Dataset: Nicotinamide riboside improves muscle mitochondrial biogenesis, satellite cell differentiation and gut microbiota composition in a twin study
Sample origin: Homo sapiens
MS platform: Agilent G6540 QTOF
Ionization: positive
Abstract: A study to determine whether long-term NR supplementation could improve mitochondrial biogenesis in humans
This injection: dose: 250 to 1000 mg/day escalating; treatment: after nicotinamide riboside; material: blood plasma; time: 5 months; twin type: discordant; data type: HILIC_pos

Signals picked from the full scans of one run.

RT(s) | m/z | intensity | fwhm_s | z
305 | 114.055 | 4.4e2 | 20 | -
305 | 196.125 | 4.4e2 | 8 | -
306 | 180.050 | 2.1e3 | 4 | -
306 | 322.288 | 5.0e2 | 6 | -
306 | 241.155 | 1.5e3 | 28 | -
306 | 339.347 | 7.7e2 | 6 | -
306 | 196.023 | 7.1e2 | 6 | -
306 | 392.291 | 4.2e2 | 4 | -
306 | 251.187 | 4.0e2 | 4 | -
306 | 309.223 | 3.9e2 | 7 | -
307 | 140.068 | 2.2e3 | 4 | -
307 | 298.024 | 1.3e3 | 2 | -
307 | 55.054 | 1.2e3 | 4 | -
307 | 380.336 | 1.1e3 | 46 | -
307 | 334.136 | 7.0e2 | 4 | -
307 | 384.346 | 5.8e2 | 3 | -
307 | 208.136 | 4.5e2 | 6 | -
307 | 242.156 | 4.5e2 | 5 | -
307 | 266.174 | 4.1e2 | 4 | -
307 | 311.312 | 3.7e2 | 9 | -
307 | 284.909 | 9.0e2 | 10 | -
307 | 130.086 | 5.4e2 | 2 | -
307 | 501.199 | 4.5e2 | 4 | -
307 | 224.096 | 4.1e2 | 4 | -
307 | 74.024 | 3.8e2 | 3 | -
308 | 491.011 | 1.4e3 | 2 | -
308 | 355.038 | 1.4e3 | 2 | -
308 | 363.996 | 1.3e3 | 3 | -
308 | 200.068 | 1.2e3 | 2 | -
308 | 216.923 | 1.1e3 | 11 | -
308 | 431.983 | 6.4e2 | 3 | -
308 | 60.081 | 6.2e2 | 4 | -
308 | 421.952 | 4.9e2 | 2 | -
308 | 489.939 | 4.3e2 | 2 | -
309 | 430.160 | 2.1e3 | 6 | -
309 | 154.027 | 2.0e3 | 3 | -
309 | 433.052 | 2.0e3 | 2 | -
309 | 217.993 | 1.7e3 | 3 | -
309 | 294.939 | 1.5e3 | 6 | -
309 | 362.925 | 9.6e2 | 7 | -
309 | 569.024 | 8.7e2 | 3 | -
309 | 778.514 | 6.1e2 | 3 | -
309 | 599.232 | 5.9e2 | 4 | -
309 | 528.194 | 4.9e2 | 3 | -
309 | 359.124 | 1.4e3 | 4 | -
309 | 158.092 | 9.0e2 | 6 | -
309 | 288.088 | 5.4e2 | 4 | -
309 | 336.309 | 4.3e2 | 6 | -
310 | 227.175 | 8.5e2 | 13 | -
310 | 160.108 | 8.0e2 | 2 | -
310 | 219.026 | 7.2e2 | 6 | -
310 | 386.124 | 6.4e2 | 4 | -
310 | 377.320 | 5.3e2 | 6 | -
310 | 450.317 | 4.6e2 | 12 | -
310 | 600.473 | 4.5e2 | 5 | -
310 | 136.048 | 4.9e2 | 6 | -
310 | 453.397 | 4.6e2 | 4 | -
311 | 382.379 | 1.1e3 | 7 | -
311 | 146.081 | 6.2e2 | 4 | -
311 | 707.489 | 5.6e2 | 10 | -
311 | 333.299 | 4.1e2 | 10 | -
312 | 439.381 | 8.0e2 | 30 | -
312 | 571.461 | 7.5e2 | 4 | -
312 | 395.356 | 7.1e2 | 18 | -
312 | 237.170 | 6.9e2 | 6 | -
312 | 658.503 | 4.3e2 | 13 | -
312 | 173.079 | 1.2e3 | 8 | -
312 | 339.345 | 1.1e3 | 3 | -
312 | 228.195 | 7.7e2 | 10 | -
312 | 295.212 | 5.3e2 | 15 | -
312 | 272.231 | 5.0e2 | 15 | -
312 | 145.076 | 3.8e2 | 16 | -
313 | 215.138 | 1.2e3 | 4 | -
313 | 142.097 | 7.9e2 | 8 | -
313 | 425.369 | 3.8e2 | 7 | -
313 | 193.141 | 5.4e2 | 14 | -
313 | 311.314 | 4.4e2 | 7 | -
314 | 435.321 | 6.6e2 | 7 | -
314 | 266.222 | 6.2e2 | 28 | -
314 | 378.323 | 5.4e2 | 14 | -
314 | 243.287 | 5.1e2 | 15 | -
314 | 384.349 | 5.0e2 | 7 | -
314 | 226.191 | 4.4e2 | 6 | -
315 | 228.198 | 7.8e2 | 4 | -
315 | 174.123 | 6.9e2 | 14 | -
315 | 82.944 | 6.8e2 | 7 | -
315 | 377.325 | 6.7e2 | 17 | -
316 | 559.515 | 7.1e2 | 26 | -
316 | 195.185 | 4.8e2 | 26 | -
317 | 145.985 | 4.9e2 | 21 | -
317 | 363.308 | 4.9e2 | 9 | -
317 | 406.327 | 9.4e2 | 21 | -
317 | 212.144 | 9.3e2 | 23 | -
317 | 220.029 | 6.0e2 | 2 | -
317 | 288.084 | 5.9e2 | 5 | -
317 | 382.376 | 5.3e2 | 9 | -
317 | 628.497 | 5.3e2 | 12 | -
317 | 686.432 | 4.1e2 | 6 | -
318 | 156.949 | 5.2e2 | 16 | -
318 | 469.388 | 4.7e2 | 17 | -
